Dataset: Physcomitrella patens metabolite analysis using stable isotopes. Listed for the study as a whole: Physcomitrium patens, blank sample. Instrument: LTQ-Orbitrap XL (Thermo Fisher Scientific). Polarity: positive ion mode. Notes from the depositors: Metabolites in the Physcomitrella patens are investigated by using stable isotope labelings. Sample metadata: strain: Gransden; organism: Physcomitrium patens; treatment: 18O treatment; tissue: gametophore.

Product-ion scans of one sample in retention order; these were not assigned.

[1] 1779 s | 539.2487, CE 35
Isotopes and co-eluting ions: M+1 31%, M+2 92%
peak_mz;intensity
179.212;15
189.106;49
197.094;98
207.125;100
273.193;72
291.171;50
455.199;79
481.196;8
495.223;9
521.157;17

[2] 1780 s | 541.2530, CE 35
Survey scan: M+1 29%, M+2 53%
peak_mz;intensity
189.171;24
191.179;17
199.167;73
209.165;100
273.255;22
275.154;41
293.099;50
457.342;58
497.201;12
523.310;12

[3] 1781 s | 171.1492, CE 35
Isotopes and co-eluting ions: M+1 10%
peak_mz;intensity
89.118;100
111.128;1
128.130;4
130.016;4
143.162;35

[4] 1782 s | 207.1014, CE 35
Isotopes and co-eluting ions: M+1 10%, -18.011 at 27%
peak_mz;intensity
113.055;3
133.160;25
145.116;14
147.173;3
151.076;36
165.191;3
171.182;8
179.041;6
189.068;100
191.049;13

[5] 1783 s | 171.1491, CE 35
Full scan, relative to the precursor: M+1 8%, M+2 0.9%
peak_mz;intensity
89.117;100
115.140;1
127.140;1
130.169;4
143.103;36
153.182;21

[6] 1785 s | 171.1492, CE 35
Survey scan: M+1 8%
peak_mz;intensity
73.071;23
83.119;13
113.155;15
115.135;22
127.129;19
130.073;100
135.166;21
156.058;20
157.085;12
158.869;12

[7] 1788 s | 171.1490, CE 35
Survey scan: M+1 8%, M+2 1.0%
peak_mz;intensity
109.125;4
115.065;5
125.140;11
130.029;41
143.117;100
149.991;15
153.105;75
154.095;6
156.114;5
162.097;6

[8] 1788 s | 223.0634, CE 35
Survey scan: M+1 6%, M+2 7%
peak_mz;intensity
192.953;1
207.058;100
209.009;10

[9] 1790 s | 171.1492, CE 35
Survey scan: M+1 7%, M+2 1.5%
peak_mz;intensity
89.110;100
111.104;2
128.954;2
130.068;5
143.173;7
153.177;7

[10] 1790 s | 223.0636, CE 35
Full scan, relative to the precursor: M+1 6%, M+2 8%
peak_mz;intensity
207.077;100
209.081;9

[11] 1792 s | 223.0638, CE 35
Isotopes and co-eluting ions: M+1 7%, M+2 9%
peak_mz;intensity
205.113;2
207.089;100
208.997;10

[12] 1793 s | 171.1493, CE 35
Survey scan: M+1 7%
peak_mz;intensity
89.118;100
129.984;6
143.173;2
153.185;8
156.101;1

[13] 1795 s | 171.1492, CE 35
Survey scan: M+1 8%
peak_mz;intensity
89.121;100
130.098;3
135.103;1
140.997;1
143.135;3
153.152;8
162.091;1

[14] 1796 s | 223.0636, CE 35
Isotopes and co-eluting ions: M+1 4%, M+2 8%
peak_mz;intensity
205.150;2
207.047;100
209.038;11

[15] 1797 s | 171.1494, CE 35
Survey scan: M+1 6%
peak_mz;intensity
89.100;100
125.116;2
130.115;4
153.175;8

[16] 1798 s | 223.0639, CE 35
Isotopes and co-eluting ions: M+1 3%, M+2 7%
peak_mz;intensity
205.232;1
207.075;100
208.964;10

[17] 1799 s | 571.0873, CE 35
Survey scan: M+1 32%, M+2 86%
peak_mz;intensity
287.081;2
393.024;25
394.181;5
419.074;100
420.096;21
435.133;6
445.143;3
529.120;5
543.123;3
553.098;2

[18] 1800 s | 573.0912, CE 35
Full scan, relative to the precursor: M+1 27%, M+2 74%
peak_mz;intensity
393.105;31
394.098;15
395.144;25
419.113;100
420.073;58
421.078;96
422.191;17
437.175;18
531.094;8
554.087;11

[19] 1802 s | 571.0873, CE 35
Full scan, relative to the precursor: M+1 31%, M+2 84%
peak_mz;intensity
287.112;2
393.078;26
394.172;5
395.233;7
419.037;100
420.091;19
421.129;29
435.127;5
437.064;4
529.197;3

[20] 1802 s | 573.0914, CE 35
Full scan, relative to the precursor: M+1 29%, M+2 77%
peak_mz;intensity
393.118;27
394.204;15
395.154;22
419.073;90
420.126;58
421.080;100
422.130;14
437.167;11
531.157;9
554.039;8

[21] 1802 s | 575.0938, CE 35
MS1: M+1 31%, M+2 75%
peak_mz;intensity
393.134;11
395.113;31
396.074;11
397.149;21
419.031;36
420.251;33
421.132;100
422.075;45
423.150;49
439.124;13

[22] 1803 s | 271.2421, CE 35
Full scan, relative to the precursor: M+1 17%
peak_mz;intensity
95.129;14
121.165;17
147.172;13
175.160;39
177.169;15
201.251;27
215.267;100
229.191;86
243.196;13
253.245;25

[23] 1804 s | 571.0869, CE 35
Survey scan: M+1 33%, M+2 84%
peak_mz;intensity
393.107;26
394.115;4
395.093;7
419.043;100
420.156;22
421.111;26
435.146;6
437.210;3
529.139;4
543.197;3

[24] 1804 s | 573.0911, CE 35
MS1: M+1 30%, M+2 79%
peak_mz;intensity
393.105;28
394.278;16
395.175;21
419.079;88
420.114;56
421.090;100
422.206;15
437.108;11
447.101;6
531.117;7

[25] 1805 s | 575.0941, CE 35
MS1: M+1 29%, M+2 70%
peak_mz;intensity
393.112;10
395.135;27
397.197;19
419.133;32
420.100;19
421.127;100
422.160;36
423.064;52
437.117;9
439.127;10

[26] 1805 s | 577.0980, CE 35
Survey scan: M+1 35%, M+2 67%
peak_mz;intensity
395.093;27
397.139;27
399.118;19
421.052;100
422.106;36
423.129;92
424.153;29
425.137;42
439.107;14
451.087;13

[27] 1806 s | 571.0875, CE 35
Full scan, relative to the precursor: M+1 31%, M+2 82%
peak_mz;intensity
287.094;3
393.035;28
394.095;5
395.248;7
419.066;100
420.093;19
421.149;28
435.121;6
437.161;4
529.153;3

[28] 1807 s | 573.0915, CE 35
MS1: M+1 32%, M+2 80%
peak_mz;intensity
393.102;25
394.129;11
395.118;27
419.063;79
420.077;47
421.127;100
422.061;14
437.075;8
447.189;9
531.163;7

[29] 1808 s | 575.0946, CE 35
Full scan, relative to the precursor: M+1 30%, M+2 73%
peak_mz;intensity
393.116;10
395.165;25
396.151;9
397.094;23
419.074;31
420.037;21
421.097;100
422.168;39
423.103;63
449.155;12

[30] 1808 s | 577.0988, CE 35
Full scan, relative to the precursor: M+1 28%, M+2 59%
peak_mz;intensity
395.093;26
396.230;16
397.132;26
399.176;25
421.042;100
422.100;39
423.106;94
424.171;35
425.135;50
451.202;18

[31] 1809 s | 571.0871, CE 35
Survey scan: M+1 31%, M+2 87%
peak_mz;intensity
393.090;29
394.158;5
395.211;7
419.070;100
420.112;18
421.079;28
435.128;5
437.131;3
529.146;3
543.042;3

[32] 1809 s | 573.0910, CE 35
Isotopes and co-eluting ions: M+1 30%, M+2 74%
peak_mz;intensity
393.130;23
394.218;11
395.125;26
419.105;73
420.071;38
421.095;100
422.127;14
437.125;7
447.110;13
531.156;6

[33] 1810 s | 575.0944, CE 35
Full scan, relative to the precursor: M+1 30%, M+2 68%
peak_mz;intensity
395.117;26
396.234;11
397.119;23
419.074;31
420.079;22
421.064;100
422.164;36
423.107;68
437.120;11
449.186;18

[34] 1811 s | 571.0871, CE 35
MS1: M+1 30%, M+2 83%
peak_mz;intensity
287.167;3
393.146;28
394.141;4
395.067;8
419.070;100
420.141;18
421.147;27
435.067;5
437.241;4
529.140;3

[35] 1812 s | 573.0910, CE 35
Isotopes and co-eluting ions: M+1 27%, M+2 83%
peak_mz;intensity
393.073;20
394.282;14
395.117;24
419.043;77
420.179;47
421.151;100
422.051;15
437.157;10
447.042;14
531.174;7

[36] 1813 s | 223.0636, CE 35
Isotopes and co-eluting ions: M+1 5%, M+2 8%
peak_mz;intensity
205.237;2
207.038;100
208.992;10

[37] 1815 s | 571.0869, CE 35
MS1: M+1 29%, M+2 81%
peak_mz;intensity
287.223;3
393.103;23
394.084;5
419.092;100
420.115;17
435.077;5
445.048;3
529.153;4
543.151;2
553.013;2

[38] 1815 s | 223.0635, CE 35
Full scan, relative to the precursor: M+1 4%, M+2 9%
peak_mz;intensity
193.077;1
205.136;2
207.089;100
208.985;11

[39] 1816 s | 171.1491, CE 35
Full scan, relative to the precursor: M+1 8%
peak_mz;intensity
89.112;100
130.115;4
143.127;3
150.107;1
153.167;6
156.206;1

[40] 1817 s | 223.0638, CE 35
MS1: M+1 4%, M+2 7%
peak_mz;intensity
205.167;2
207.075;100
208.995;10

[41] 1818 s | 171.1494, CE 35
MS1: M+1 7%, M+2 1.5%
peak_mz;intensity
96.937;3
101.124;11
109.128;13
113.148;5
127.170;5
128.944;30
130.043;60
135.169;15
136.922;3
153.144;100

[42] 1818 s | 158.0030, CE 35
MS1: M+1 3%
peak_mz;intensity
102.082;1
107.007;25
114.019;1
117.037;100

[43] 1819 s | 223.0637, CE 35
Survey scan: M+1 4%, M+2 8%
peak_mz;intensity
207.049;100
209.119;9

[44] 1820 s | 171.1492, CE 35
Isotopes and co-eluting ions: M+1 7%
peak_mz;intensity
73.063;15
99.083;9
125.168;6
130.081;84
135.147;15
143.105;57
149.936;14
153.198;100
155.909;5
156.989;6

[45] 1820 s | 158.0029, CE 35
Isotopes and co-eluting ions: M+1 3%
peak_mz;intensity
107.088;24
117.035;100

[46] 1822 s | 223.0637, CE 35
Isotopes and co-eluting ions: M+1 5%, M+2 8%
peak_mz;intensity
205.130;1
207.056;100
209.096;10

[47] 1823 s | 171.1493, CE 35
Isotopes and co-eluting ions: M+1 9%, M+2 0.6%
peak_mz;intensity
72.103;14
89.096;100
129.013;1
130.105;4
135.124;1
150.096;1
153.150;6
156.150;1

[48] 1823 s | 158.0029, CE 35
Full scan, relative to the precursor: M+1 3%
peak_mz;intensity
107.021;25
114.144;1
117.041;100

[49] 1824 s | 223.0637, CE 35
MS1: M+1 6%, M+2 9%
peak_mz;intensity
205.041;2
207.084;100
208.994;9

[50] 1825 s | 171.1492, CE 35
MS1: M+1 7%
peak_mz;intensity
93.120;8
101.130;3
104.997;3
113.084;13
125.018;7
129.894;65
143.177;23
150.066;20
153.174;100
156.201;5

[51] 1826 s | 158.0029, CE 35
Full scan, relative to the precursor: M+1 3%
peak_mz;intensity
106.996;23
113.981;1
117.040;100

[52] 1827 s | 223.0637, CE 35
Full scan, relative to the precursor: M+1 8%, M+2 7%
peak_mz;intensity
205.173;2
207.042;100
209.000;10

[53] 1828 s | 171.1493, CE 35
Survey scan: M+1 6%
peak_mz;intensity
107.146;9
113.117;12
125.962;5
127.136;5
130.039;89
135.027;32
143.077;29
153.120;100
161.800;30
165.136;4

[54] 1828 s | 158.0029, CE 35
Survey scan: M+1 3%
peak_mz;intensity
107.040;23
114.133;1
117.009;100

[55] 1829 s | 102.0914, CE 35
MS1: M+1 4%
peak_mz;intensity
54.976;2
75.094;5
99.077;100

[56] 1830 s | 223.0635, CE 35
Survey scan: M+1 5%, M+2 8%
peak_mz;intensity
205.197;2
207.087;100
209.003;9

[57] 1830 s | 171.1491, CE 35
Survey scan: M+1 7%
peak_mz;intensity
72.103;100
95.110;2
108.916;3
115.125;6
127.025;3
129.095;7
130.097;34
147.870;7
153.134;56
162.202;2

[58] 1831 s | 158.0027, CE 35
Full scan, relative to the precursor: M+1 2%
peak_mz;intensity
107.015;27
114.132;1
117.005;100

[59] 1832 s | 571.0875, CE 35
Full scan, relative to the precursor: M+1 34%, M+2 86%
peak_mz;intensity
287.130;11
393.110;6
419.088;100
420.323;32
421.166;53
445.081;73
446.139;21
447.121;54
553.163;18
555.195;11

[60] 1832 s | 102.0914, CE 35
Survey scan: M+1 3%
peak_mz;intensity
60.142;36
74.200;6
81.644;100
84.203;1
85.193;3
89.622;2
90.437;34
99.135;1

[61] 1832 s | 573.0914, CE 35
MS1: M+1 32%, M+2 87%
peak_mz;intensity
287.110;7
419.154;15
420.114;28
421.133;100
422.169;15
445.184;7
446.279;30
447.103;79
448.240;16
555.149;20

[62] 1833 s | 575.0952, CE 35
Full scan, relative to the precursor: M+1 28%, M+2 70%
peak_mz;intensity
421.163;17
422.140;23
423.156;100
424.216;19
439.154;16
447.114;6
448.085;20
449.157;92
450.187;16
557.165;21

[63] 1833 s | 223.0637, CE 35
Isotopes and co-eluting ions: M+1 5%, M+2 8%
peak_mz;intensity
193.085;1
205.150;1
207.065;100
209.065;10

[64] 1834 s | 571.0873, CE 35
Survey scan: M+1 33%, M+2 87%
peak_mz;intensity
287.125;14
419.100;100
420.176;22
421.128;56
445.107;77
446.241;26
447.120;48
553.135;19
554.135;7
555.234;10

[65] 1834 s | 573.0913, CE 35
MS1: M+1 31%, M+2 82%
peak_mz;intensity
419.106;13
420.124;26
421.111;100
422.134;16
445.169;7
446.097;24
447.107;90
448.206;13
554.245;8
555.156;17

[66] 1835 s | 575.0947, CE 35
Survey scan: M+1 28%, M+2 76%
peak_mz;intensity
421.133;16
422.172;26
423.123;100
424.242;17
439.084;24
447.154;8
448.237;29
449.130;88
450.222;18
557.213;18

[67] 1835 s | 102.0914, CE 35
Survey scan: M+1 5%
peak_mz;intensity
60.120;33
74.142;5
81.589;100
85.104;2
90.330;32

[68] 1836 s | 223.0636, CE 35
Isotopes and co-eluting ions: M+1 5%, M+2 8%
peak_mz;intensity
205.141;2
207.099;100
208.981;10

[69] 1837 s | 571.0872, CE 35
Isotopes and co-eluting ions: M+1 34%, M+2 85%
peak_mz;intensity
287.096;12
419.153;100
420.094;22
421.149;62
445.131;85
446.069;21
447.105;58
553.070;20
554.121;7
555.125;13

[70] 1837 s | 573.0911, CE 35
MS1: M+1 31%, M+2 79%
peak_mz;intensity
395.140;8
419.119;12
420.115;20
421.124;100
422.218;15
437.016;8
446.283;22
447.125;82
448.136;15
555.214;18

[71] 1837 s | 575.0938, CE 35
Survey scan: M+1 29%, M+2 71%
peak_mz;intensity
397.152;12
421.181;12
422.146;23
423.197;100
424.151;11
439.093;30
448.099;21
449.115;81
450.159;13
557.141;16

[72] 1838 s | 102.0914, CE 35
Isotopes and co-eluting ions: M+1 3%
peak_mz;intensity
60.116;37
74.219;7
81.558;100
85.144;2
90.442;31

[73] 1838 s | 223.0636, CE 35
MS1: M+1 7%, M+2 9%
peak_mz;intensity
205.177;2
207.041;100
209.098;11

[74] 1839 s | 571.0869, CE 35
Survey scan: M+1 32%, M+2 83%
peak_mz;intensity
287.072;12
419.136;100
420.101;24
421.151;73
445.152;77
446.118;24
447.105;61
553.121;20
554.292;9
555.264;11

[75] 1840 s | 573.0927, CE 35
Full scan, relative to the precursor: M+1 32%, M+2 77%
peak_mz;intensity
395.077;17
419.141;9
420.213;21
421.169;100
422.174;10
437.018;9
446.245;17
447.138;74
448.118;12
555.157;13

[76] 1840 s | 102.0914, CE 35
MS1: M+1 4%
peak_mz;intensity
60.144;36
74.177;6
81.625;100
84.344;2
85.085;3
90.367;32

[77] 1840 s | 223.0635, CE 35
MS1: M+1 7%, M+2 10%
peak_mz;intensity
205.239;1
207.042;100
209.127;9

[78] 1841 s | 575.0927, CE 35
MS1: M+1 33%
peak_mz;intensity
397.161;20
421.022;14
422.169;28
423.154;100
424.175;11
439.187;25
448.124;19
449.134;73
450.080;9
557.119;11

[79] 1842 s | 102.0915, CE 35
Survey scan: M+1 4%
peak_mz;intensity
73.066;2
85.078;71
98.880;100
99.882;10

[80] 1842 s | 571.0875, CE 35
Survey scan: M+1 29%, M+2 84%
peak_mz;intensity
286.145;3
287.069;10
419.115;100
420.127;17
445.119;79
446.139;16
497.192;3
525.213;2
553.147;22
554.195;6

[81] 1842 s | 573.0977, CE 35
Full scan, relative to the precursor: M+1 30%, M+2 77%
peak_mz;intensity
395.073;21
419.136;8
420.087;13
421.129;100
422.204;11
437.069;10
446.162;12
447.112;72
448.186;9
555.142;11

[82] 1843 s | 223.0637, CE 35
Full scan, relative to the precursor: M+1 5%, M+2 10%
peak_mz;intensity
205.171;1
207.069;100
209.045;10

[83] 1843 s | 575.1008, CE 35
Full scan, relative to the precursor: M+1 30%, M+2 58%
peak_mz;intensity
397.179;23
421.207;13
422.161;22
423.192;100
424.272;8
439.082;19
448.054;15
449.112;69
450.249;7
557.191;10

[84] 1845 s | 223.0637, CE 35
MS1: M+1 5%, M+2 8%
peak_mz;intensity
205.210;1
207.009;100
209.074;10

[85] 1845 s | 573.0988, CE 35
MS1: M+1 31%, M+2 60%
peak_mz;intensity
395.027;20
419.091;8
420.321;17
421.136;100
422.123;14
437.263;8
446.095;10
447.088;72
448.179;8
555.132;11

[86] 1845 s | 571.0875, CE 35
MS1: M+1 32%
peak_mz;intensity
287.124;10
393.175;5
419.104;100
420.091;23
445.104;90
446.076;18
497.049;4
525.086;2
553.081;20
554.255;5

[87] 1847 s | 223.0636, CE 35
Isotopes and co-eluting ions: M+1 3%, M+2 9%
peak_mz;intensity
182.993;4
205.104;2
207.062;100
208.106;20
209.057;9
210.011;2

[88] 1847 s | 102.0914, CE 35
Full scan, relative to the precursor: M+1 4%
peak_mz;intensity
60.134;31
74.120;4
81.560;100
85.168;2
90.342;35

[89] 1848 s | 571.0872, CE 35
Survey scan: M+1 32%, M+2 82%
peak_mz;intensity
286.290;3
287.108;9
393.091;6
419.142;100
420.132;19
445.118;85
446.188;14
497.139;3
553.035;17
554.285;6

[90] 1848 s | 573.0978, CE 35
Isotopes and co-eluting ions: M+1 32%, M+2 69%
peak_mz;intensity
395.076;19
419.135;9
420.209;9
421.149;100
422.232;11
437.125;6
446.238;9
447.094;65
448.099;9
555.155;10

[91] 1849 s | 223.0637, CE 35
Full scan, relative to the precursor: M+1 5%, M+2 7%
peak_mz;intensity
182.087;1
183.068;5
205.139;3
207.081;100
208.059;19
209.021;9
210.097;2

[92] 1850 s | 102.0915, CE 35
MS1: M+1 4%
peak_mz;intensity
60.131;37
74.127;3
81.651;100
85.150;2
90.391;35

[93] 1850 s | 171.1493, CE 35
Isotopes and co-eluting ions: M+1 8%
peak_mz;intensity
71.056;5
111.150;12
125.146;7
128.982;24
130.124;72
133.869;5
143.128;13
150.194;6
153.119;100
156.152;13

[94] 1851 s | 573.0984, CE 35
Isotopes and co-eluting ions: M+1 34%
peak_mz;intensity
395.126;22
419.091;9
420.313;11
421.143;100
422.164;9
437.061;5
446.228;7
447.117;67
448.171;6
555.159;9

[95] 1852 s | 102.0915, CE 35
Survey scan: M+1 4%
peak_mz;intensity
74.083;100
74.906;2
92.099;1
99.089;40

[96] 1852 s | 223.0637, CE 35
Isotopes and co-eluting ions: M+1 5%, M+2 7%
peak_mz;intensity
205.099;2
207.038;100
209.029;11

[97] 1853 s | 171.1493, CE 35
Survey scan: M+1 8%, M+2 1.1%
peak_mz;intensity
89.104;100
129.076;2
130.015;4
153.003;7
156.198;1
162.149;2

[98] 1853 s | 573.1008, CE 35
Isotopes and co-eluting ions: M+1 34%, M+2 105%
peak_mz;intensity
395.083;20
419.145;6
420.345;14
421.149;100
422.162;7
437.216;4
446.352;8
447.144;65
448.213;6
555.169;9

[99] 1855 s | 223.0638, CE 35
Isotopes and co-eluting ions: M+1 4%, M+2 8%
peak_mz;intensity
205.198;1
207.074;100
208.981;9

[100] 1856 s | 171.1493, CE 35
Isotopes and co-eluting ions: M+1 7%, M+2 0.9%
peak_mz;intensity
89.094;100
121.161;4
130.011;6
135.102;1
141.178;2
143.146;1
153.149;4
156.174;1
